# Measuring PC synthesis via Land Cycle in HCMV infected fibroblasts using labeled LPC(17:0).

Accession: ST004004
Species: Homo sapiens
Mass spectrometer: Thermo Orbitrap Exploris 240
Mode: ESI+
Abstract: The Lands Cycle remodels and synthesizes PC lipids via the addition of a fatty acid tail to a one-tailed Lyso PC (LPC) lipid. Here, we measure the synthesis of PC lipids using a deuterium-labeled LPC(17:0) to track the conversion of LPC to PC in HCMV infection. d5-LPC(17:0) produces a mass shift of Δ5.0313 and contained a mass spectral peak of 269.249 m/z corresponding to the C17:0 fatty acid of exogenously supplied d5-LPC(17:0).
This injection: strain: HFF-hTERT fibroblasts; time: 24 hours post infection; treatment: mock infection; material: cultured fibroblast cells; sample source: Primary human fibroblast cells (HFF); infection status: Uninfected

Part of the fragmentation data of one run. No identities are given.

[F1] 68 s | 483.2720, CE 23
**dominant** 104.906 148.066 153.093 132.130

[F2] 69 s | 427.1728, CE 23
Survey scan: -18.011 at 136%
**dominant** 427.172
**intermediate** 408.377 193.206 249.926

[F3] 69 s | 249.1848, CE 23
**dominant** 249.184 101.042 150.544 150.773 61.294 90.254

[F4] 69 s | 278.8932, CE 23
**dominant** 128.847 113.002 68.008 91.101

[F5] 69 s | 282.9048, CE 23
**dominant** 62.897 104.027 140.958

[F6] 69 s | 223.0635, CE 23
**dominant** 223.064
**intermediate** 87.058 200.117

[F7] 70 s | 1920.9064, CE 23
**dominant** 202.089 667.684 416.493 1432.251 153.483 316.241 438.426 680.829 395.335 175.967 182.230 199.839 320.842 698.329

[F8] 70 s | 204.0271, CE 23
**dominant** 204.027 202.089
**intermediate** 144.849 120.109

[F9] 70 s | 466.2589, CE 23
**dominant** 202.089 88.861 229.757 92.987 89.888 219.802 355.704 89.030 72.046

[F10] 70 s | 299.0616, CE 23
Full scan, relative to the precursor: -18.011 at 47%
**dominant** 299.061 202.089 225.127 92.007 125.115 122.956 53.894 149.134 200.064

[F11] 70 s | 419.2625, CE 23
**dominant** 291.939 62.017 350.890 88.979 272.781

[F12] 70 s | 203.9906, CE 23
**dominant** 203.991
**intermediate** 173.820 102.916 161.070
